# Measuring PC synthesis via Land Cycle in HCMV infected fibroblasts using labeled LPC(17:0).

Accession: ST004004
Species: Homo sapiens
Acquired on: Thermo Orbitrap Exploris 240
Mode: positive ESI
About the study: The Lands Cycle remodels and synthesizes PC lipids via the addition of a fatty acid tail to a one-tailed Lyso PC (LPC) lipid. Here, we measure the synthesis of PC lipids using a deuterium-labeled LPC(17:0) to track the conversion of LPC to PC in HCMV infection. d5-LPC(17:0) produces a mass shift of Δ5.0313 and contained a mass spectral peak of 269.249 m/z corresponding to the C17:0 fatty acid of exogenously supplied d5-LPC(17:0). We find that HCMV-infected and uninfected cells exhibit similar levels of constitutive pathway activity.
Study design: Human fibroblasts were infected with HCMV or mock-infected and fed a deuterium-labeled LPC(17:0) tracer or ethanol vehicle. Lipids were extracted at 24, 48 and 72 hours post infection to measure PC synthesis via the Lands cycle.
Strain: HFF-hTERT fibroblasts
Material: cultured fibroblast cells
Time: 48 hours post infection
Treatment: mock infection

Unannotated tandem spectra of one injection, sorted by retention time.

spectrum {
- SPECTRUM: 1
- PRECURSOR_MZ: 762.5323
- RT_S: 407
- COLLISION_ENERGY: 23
Ion m/z;height [%]
577.5189;100
621.4872;69
184.0733;11
578.5223;5
622.4901;4
}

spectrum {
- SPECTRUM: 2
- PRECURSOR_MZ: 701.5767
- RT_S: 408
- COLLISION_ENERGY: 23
Ion m/z;height [%]
184.0733;100
521.5117;9
264.2683;9
265.2725;7
683.5640;6
561.4891;4
}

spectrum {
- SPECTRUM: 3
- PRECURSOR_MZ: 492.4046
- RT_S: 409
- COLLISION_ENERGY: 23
Ion m/z;height [%]
62.0550;100
324.3912;94
105.0335;89
}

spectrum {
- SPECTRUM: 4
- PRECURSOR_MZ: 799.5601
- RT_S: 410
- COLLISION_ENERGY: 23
Ion m/z;height [%]
222.0137;100
799.5655;60
459.2472;44
461.2636;39
184.0735;39
740.4911;34
616.5002;22
731.5307;18
192.0036;17
578.5225;10
}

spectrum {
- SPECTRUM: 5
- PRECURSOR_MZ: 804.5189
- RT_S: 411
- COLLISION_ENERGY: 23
Ion m/z;height [%]
184.0732;100
222.0137;46
703.4670;9
745.4688;4
621.4766;3
}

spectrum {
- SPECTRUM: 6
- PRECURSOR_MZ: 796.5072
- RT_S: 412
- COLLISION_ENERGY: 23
Ion m/z;height [%]
728.5193;100
669.4459;26
192.0031;5
545.4541;5
729.5228;5
146.9818;3
184.0733;3
}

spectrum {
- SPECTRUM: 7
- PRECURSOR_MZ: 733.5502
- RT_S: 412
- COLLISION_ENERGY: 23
Ion m/z;height [%]
184.0732;100
185.0769;7
549.4879;4
186.0774;3
}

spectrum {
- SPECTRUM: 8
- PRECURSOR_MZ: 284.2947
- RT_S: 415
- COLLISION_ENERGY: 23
Ion m/z;height [%]
284.2946;100
}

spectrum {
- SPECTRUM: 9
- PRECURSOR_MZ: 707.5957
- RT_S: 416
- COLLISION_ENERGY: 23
Ion m/z;height [%]
184.0732;100
185.0768;16
}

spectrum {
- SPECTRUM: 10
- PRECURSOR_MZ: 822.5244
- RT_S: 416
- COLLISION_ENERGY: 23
Ion m/z;height [%]
754.5352;100
695.4617;26
571.4694;7
755.5386;6
}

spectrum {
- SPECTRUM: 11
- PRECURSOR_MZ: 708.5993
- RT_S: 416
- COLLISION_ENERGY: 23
Ion m/z;height [%]
184.0733;100
185.0770;29
186.0776;15
}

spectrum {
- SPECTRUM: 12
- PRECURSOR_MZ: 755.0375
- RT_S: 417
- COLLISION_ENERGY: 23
Ion m/z;height [%]
695.4619;100
571.4695;56
696.4653;41
146.9818;31
572.4728;21
549.4874;15
86.0970;13
184.0733;5
550.4910;4
}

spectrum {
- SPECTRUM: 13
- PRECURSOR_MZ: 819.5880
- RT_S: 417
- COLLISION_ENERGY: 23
Ion m/z;height [%]
184.0732;100
192.0030;25
754.5361;21
603.5331;14
816.5060;11
185.0772;10
695.4612;9
650.5204;7
571.4707;5
755.5372;5
}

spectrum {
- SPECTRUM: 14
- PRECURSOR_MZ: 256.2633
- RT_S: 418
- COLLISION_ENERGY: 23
Ion m/z;height [%]
256.2633;100
256.1845;1
}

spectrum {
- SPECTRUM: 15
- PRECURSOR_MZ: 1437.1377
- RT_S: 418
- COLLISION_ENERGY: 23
Ion m/z;height [%]
184.0732;100
732.5534;44
705.5903;19
1437.1350;19
706.5340;7
915.6212;5
754.5341;3
}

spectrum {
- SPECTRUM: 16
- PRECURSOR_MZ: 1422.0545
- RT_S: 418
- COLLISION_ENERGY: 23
Ion m/z;height [%]
732.5535;100
184.0733;93
733.5560;7
754.5392;5
}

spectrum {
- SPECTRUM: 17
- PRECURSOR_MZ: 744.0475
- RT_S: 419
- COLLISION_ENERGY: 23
Ion m/z;height [%]
184.0732;100
}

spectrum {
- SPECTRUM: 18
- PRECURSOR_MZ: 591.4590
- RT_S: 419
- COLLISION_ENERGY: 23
Ion m/z;height [%]
591.4592;100
591.5321;13
}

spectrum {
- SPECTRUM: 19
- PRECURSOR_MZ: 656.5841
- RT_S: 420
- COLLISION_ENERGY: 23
Ion m/z;height [%]
88.1121;100
145.8781;16
84.9682;14
}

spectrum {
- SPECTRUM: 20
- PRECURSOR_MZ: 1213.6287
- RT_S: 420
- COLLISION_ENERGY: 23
Ion m/z;height [%]
754.5342;100
755.5385;41
695.4604;34
571.4693;16
184.0733;14
146.9819;14
696.4649;11
756.5411;11
572.4677;9
549.4916;9
}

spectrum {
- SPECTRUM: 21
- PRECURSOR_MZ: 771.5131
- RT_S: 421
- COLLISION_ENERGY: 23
Ion m/z;height [%]
184.0731;100
712.4387;13
185.0768;11
771.5057;8
162.9556;4
}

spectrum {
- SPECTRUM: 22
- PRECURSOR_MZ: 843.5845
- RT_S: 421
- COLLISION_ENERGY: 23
Ion m/z;height [%]
627.5349;100
184.0735;78
754.5346;39
755.5392;31
695.4608;21
797.5220;17
102.0550;16
222.0153;13
451.7876;11
341.3078;11
}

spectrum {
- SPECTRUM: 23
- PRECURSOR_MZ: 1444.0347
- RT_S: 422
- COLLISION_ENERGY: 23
Ion m/z;height [%]
754.5354;100
695.4605;20
755.5379;10
571.4703;8
}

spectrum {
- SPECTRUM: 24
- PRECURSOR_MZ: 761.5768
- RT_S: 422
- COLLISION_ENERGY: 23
Ion m/z;height [%]
184.0731;100
761.5789;30
185.0768;29
186.0775;21
577.5184;4
}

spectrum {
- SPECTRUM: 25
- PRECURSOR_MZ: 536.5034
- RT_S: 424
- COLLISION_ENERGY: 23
Ion m/z;height [%]
262.2524;100
299.0618;75
518.4945;68
536.5055;29
281.0514;28
415.0365;26
503.1075;25
264.2685;23
280.2646;20
263.2365;17
}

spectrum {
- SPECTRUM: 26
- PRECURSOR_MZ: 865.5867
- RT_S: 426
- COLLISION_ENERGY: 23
Ion m/z;height [%]
605.5495;100
780.5505;10
184.0738;6
606.5500;4
721.4733;3
}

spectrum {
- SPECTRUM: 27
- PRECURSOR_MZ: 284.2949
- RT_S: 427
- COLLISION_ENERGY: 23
Ion m/z;height [%]
284.2946;100
}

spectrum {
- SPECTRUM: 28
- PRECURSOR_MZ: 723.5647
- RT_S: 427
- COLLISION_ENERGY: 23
Ion m/z;height [%]
184.0732;100
360.2614;86
359.2580;73
185.0769;36
723.5623;34
186.0776;28
364.2610;28
365.2645;26
582.4959;5
362.2772;5
}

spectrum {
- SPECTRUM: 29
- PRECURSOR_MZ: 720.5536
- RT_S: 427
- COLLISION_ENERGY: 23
Ion m/z;height [%]
184.0732;100
720.5533;23
}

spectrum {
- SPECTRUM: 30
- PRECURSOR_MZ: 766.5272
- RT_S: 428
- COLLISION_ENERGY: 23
Ion m/z;height [%]
625.5111;100
184.0733;31
624.5065;13
623.5033;7
}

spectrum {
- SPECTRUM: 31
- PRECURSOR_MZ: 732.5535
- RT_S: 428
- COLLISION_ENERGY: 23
Ion m/z;height [%]
184.0732;100
732.5534;21
}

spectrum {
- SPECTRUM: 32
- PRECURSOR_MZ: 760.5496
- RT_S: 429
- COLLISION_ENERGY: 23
Ion m/z;height [%]
184.0733;100
185.0770;23
186.0778;8
}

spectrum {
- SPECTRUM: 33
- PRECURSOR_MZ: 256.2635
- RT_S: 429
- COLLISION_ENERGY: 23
Ion m/z;height [%]
256.2633;100
}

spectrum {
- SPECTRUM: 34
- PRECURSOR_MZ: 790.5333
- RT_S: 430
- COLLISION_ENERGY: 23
Ion m/z;height [%]
649.5184;100
605.5493;41
184.0733;5
650.5214;5
}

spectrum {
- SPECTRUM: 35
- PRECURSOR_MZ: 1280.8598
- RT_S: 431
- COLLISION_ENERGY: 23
Ion m/z;height [%]
630.6194;100
780.5516;96
631.6216;77
184.0735;54
264.2693;52
721.4734;40
793.6747;28
968.7007;27
781.5555;27
563.6919;26
}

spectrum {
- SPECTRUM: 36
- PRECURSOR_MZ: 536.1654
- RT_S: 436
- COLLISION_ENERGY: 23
Ion m/z;height [%]
299.0617;100
415.0367;44
503.1072;36
281.0508;31
149.0448;13
359.0284;13
167.0556;8
239.0949;7
519.1386;7
223.0636;5
}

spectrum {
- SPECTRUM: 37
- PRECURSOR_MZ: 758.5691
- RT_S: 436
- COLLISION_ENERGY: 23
Ion m/z;height [%]
184.0732;100
758.5693;23
}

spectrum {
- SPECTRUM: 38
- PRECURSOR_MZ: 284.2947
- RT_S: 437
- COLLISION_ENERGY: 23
Ion m/z;height [%]
284.2946;100
}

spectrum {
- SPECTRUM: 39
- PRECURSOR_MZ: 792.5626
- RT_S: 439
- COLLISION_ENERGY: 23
Ion m/z;height [%]
184.0732;100
651.5338;99
607.5565;55
606.5524;14
605.5498;8
652.5370;4
}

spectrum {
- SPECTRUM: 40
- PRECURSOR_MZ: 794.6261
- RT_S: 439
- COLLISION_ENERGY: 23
Ion m/z;height [%]
184.0732;100
735.4931;32
611.5002;19
794.6353;13
653.5410;7
146.9818;6
86.0964;4
589.5182;4
}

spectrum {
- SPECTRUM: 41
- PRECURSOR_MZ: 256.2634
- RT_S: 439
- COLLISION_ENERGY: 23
Ion m/z;height [%]
256.2632;100
}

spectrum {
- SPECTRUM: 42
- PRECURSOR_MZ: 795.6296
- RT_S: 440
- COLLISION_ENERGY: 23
Ion m/z;height [%]
184.0731;100
736.4961;18
795.6344;15
612.5038;11
185.0769;9
146.9817;4
}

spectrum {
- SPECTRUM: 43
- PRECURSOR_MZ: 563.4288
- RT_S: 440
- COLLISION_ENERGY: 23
Ion m/z;height [%]
563.4276;100
}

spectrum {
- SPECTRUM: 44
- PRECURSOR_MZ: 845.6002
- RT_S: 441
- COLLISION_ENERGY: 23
Ion m/z;height [%]
184.0732;100
629.5513;21
756.5532;9
757.5581;7
122.9974;6
135.9657;6
217.8308;5
215.7684;5
269.9473;5
182.1002;5
}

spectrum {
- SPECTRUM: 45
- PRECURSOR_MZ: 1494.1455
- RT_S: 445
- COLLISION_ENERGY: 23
Ion m/z;height [%]
184.0732;100
760.5845;57
734.5687;53
1494.1464;49
761.5878;6
735.5729;4
770.5072;4
}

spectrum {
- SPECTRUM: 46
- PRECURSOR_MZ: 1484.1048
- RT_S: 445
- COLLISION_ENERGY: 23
Ion m/z;height [%]
760.5844;100
184.0732;94
761.5884;5
}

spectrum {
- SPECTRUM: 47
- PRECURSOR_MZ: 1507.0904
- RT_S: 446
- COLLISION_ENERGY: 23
Ion m/z;height [%]
184.0732;100
760.5847;59
783.5698;44
782.5668;34
784.5765;31
577.5189;18
724.4959;11
723.4935;9
748.5836;9
761.5871;7
}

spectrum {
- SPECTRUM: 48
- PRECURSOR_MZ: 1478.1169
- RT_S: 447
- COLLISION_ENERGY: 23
Ion m/z;height [%]
760.5842;100
184.0731;93
761.5874;5
718.5742;3
}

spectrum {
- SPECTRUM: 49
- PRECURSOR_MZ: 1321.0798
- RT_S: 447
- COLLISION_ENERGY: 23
Ion m/z;height [%]
783.5694;100
782.5660;87
724.4958;25
723.4927;23
599.5012;8
600.5044;5
784.5737;4
146.9821;3
}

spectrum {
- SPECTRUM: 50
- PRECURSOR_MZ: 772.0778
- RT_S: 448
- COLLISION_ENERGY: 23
Ion m/z;height [%]
184.0732;100
}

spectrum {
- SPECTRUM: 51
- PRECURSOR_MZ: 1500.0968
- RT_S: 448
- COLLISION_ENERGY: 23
Ion m/z;height [%]
782.5666;100
723.4933;23
783.5698;8
184.0733;8
599.5010;6
760.5849;3
}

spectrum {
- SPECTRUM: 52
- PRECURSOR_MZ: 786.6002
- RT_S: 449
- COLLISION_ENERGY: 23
Ion m/z;height [%]
184.0732;100
786.6002;24
}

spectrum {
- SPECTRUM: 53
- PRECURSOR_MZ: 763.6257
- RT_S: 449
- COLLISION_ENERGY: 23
Ion m/z;height [%]
184.0732;100
185.0768;32
186.0776;24
}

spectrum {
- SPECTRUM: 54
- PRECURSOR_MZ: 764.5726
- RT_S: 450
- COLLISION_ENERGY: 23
Ion m/z;height [%]
184.0733;100
102.1276;59
186.0776;43
185.0768;42
663.4534;14
607.3900;9
187.0814;8
623.5007;3
85.1013;3
}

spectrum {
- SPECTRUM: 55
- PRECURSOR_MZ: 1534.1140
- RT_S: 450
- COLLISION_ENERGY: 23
Ion m/z;height [%]
184.0732;100
760.5842;61
783.5696;38
782.5662;34
784.5749;21
724.4955;11
723.4946;10
761.5867;8
786.5992;6
577.5189;6
}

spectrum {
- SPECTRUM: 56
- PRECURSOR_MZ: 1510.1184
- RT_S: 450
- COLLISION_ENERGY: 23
Ion m/z;height [%]
184.0732;100
760.5845;53
761.5880;46
185.0768;7
782.5662;5
786.6017;4
787.6027;3
}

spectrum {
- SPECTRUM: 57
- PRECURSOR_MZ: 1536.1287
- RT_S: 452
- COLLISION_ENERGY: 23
Ion m/z;height [%]
184.0732;100
786.5999;47
787.6031;43
185.0769;6
782.5645;6
808.5824;4
760.5827;3
}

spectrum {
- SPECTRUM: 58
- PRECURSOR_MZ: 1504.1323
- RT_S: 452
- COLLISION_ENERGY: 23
Ion m/z;height [%]
184.0732;100
760.5846;81
786.6002;22
761.5880;7
}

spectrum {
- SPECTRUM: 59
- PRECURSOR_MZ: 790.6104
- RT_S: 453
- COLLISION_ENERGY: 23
Ion m/z;height [%]
605.5497;100
184.0732;53
790.6135;19
185.0768;19
186.0776;18
649.5161;10
747.4930;8
606.5532;5
164.0083;5
187.0811;4
}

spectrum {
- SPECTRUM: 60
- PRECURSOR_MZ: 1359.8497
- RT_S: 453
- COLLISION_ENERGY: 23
Ion m/z;height [%]
1359.8481;100
}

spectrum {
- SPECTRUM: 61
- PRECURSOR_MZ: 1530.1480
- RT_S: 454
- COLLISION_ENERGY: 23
Ion m/z;height [%]
184.0732;100
786.5999;56
787.6033;49
788.5165;7
185.0770;6
808.5836;4
}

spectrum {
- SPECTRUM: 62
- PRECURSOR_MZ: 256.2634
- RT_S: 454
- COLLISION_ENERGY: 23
Ion m/z;height [%]
256.2633;100
256.1861;1
}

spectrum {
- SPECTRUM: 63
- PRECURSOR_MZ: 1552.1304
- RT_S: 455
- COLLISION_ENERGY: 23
Ion m/z;height [%]
808.5817;100
749.5086;26
184.0732;17
809.5859;9
625.5156;7
760.5851;6
}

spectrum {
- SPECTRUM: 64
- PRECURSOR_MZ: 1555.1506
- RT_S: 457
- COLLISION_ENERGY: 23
Ion m/z;height [%]
184.0733;100
786.6002;47
787.6033;42
808.5813;15
812.5174;12
810.5923;11
809.5859;11
788.5167;10
811.6006;7
185.0769;5
}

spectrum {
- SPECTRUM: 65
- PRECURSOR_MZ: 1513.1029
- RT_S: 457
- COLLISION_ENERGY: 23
Ion m/z;height [%]
627.5342;100
603.5342;92
628.5375;77
604.5377;72
184.0733;20
341.3051;10
787.6031;8
786.6006;8
768.5447;7
767.5420;6
}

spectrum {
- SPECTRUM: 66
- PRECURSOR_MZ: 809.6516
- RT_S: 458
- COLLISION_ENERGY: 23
Ion m/z;height [%]
184.0730;100
750.5115;41
626.5190;24
146.9816;8
86.0964;5
625.5153;4
749.5089;4
604.5369;3
}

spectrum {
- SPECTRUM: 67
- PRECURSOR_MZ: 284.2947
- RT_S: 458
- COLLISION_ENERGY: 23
Ion m/z;height [%]
284.2946;100
}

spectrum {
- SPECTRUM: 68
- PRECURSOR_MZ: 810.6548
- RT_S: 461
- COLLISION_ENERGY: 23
Ion m/z;height [%]
184.0732;100
}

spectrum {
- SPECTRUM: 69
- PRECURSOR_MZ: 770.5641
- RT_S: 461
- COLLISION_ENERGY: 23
Ion m/z;height [%]
184.0732;100
630.5524;95
629.5476;11
185.0770;11
}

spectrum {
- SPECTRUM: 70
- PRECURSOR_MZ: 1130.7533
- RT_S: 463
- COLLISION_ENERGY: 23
Ion m/z;height [%]
1130.7533;100
968.6977;1
}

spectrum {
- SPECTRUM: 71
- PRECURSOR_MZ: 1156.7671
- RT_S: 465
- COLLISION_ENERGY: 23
Ion m/z;height [%]
1156.7686;100
}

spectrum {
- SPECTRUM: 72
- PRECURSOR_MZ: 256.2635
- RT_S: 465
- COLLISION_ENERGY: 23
Ion m/z;height [%]
256.2634;100
}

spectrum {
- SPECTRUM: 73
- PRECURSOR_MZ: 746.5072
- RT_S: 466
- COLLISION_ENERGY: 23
Ion m/z;height [%]
184.0731;100
746.5063;9
}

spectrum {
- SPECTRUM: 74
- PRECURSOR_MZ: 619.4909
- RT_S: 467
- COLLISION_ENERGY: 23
Ion m/z;height [%]
619.4900;100
}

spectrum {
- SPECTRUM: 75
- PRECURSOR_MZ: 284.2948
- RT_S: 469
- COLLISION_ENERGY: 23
Ion m/z;height [%]
284.2946;100
}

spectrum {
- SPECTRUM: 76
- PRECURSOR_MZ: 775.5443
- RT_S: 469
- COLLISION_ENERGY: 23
Ion m/z;height [%]
184.0732;100
185.0770;11
732.5015;9
775.5361;7
385.2740;5
}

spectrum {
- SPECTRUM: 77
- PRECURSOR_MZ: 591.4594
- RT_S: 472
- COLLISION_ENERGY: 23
Ion m/z;height [%]
591.4584;100
}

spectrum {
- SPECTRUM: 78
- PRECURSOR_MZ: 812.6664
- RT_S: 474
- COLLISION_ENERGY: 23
Ion m/z;height [%]
184.0732;100
}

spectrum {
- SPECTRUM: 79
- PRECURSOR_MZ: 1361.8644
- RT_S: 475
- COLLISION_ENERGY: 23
Ion m/z;height [%]
1361.8636;100
}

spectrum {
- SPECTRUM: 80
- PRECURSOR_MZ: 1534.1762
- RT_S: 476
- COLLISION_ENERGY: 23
Ion m/z;height [%]
184.0732;100
789.6190;62
788.6157;61
790.5334;27
810.5967;7
768.5477;6
185.0766;6
605.5513;5
791.5374;4
}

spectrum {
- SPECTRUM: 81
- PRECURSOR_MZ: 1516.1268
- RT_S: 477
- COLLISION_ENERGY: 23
Ion m/z;height [%]
629.5498;100
605.5499;94
769.5535;59
768.5509;41
770.5573;34
184.0734;20
164.0082;13
788.6158;12
606.5529;10
726.5121;8
}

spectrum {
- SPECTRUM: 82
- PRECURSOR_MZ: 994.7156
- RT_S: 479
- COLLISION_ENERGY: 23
Ion m/z;height [%]
994.7160;100
}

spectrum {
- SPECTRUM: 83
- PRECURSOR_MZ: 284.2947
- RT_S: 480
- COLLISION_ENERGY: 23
Ion m/z;height [%]
284.2946;100
}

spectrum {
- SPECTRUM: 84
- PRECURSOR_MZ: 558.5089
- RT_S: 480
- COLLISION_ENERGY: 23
Ion m/z;height [%]
397.3316;100
369.2999;69
89.0596;10
232.1143;9
166.7905;9
392.8959;9
72.1020;8
288.8810;8
60.8937;8
296.6782;7
}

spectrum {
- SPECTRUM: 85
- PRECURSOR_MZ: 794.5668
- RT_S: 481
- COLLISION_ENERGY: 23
Ion m/z;height [%]
184.0732;100
794.5616;99
751.5242;56
653.5473;52
164.0083;52
735.5294;23
631.5659;15
120.9660;8
}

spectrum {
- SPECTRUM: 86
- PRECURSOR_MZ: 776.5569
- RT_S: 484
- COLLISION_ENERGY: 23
Ion m/z;height [%]
184.0732;100
776.5499;95
733.5134;85
164.0082;23
635.5338;11
613.5555;6
734.5179;4
120.9660;4
653.5486;4
385.2735;3
}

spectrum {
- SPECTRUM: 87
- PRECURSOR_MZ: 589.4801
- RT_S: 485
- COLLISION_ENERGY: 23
Ion m/z;height [%]
589.4797;100
}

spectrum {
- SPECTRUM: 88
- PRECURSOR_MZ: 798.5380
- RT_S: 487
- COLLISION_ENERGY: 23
Ion m/z;height [%]
184.0733;100
798.5389;64
657.5812;38
}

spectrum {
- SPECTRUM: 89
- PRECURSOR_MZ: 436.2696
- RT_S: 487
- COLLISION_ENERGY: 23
Ion m/z;height [%]
188.8315;100
100.8506;94
172.1414;93
150.1427;92
249.2572;91
61.9913;85
}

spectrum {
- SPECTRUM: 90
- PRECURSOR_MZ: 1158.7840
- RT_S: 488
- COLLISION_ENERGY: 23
Ion m/z;height [%]
1158.7830;100
996.7278;1
}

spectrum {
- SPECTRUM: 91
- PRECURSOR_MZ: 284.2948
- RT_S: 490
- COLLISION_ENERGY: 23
Ion m/z;height [%]
284.2946;100
}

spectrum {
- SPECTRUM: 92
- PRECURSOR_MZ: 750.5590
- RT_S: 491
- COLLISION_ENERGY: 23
Ion m/z;height [%]
88.1120;100
663.4536;17
607.3907;12
184.0733;11
626.5834;8
551.3286;3
185.0767;3
}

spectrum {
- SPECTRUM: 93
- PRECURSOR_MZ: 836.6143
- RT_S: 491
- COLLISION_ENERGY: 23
Ion m/z;height [%]
836.6047;100
777.5264;60
653.5458;46
184.0733;33
777.6084;18
146.9816;14
651.5341;11
653.6053;8
790.5032;8
207.9982;5
}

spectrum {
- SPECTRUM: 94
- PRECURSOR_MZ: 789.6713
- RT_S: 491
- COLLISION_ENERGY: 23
Ion m/z;height [%]
184.0732;100
185.0769;15
}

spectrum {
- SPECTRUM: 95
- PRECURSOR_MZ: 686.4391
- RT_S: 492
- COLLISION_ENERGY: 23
Ion m/z;height [%]
686.4381;100
431.0863;4
429.0880;3
430.0892;2
357.0674;2
355.0699;1
361.0256;1
356.0698;1
359.0287;1
432.0871;1
}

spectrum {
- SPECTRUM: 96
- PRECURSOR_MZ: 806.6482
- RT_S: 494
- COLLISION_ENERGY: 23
Ion m/z;height [%]
806.6474;100
184.0733;1
417.3360;1
}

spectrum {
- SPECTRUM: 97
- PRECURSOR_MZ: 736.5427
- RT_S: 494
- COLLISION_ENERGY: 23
Ion m/z;height [%]
663.4529;100
607.3906;73
184.0732;55
264.2688;27
551.3297;21
612.6091;17
185.0767;14
186.0779;5
179.0735;5
254.0137;5
}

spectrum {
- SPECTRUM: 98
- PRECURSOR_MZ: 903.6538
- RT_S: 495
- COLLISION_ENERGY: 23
Ion m/z;height [%]
835.6656;100
776.5921;51
836.6711;9
652.5988;7
777.5964;4
}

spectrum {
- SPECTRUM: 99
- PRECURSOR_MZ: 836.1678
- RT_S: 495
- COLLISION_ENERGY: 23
Ion m/z;height [%]
776.5920;100
777.5962;46
652.5996;32
653.6031;11
}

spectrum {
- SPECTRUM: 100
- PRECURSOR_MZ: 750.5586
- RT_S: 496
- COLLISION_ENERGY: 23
Ion m/z;height [%]
367.3206;100
390.2767;27
339.2892;21
393.3363;17
184.0733;12
615.5698;10
418.3078;6
364.2612;5
697.4793;4
365.3047;4
}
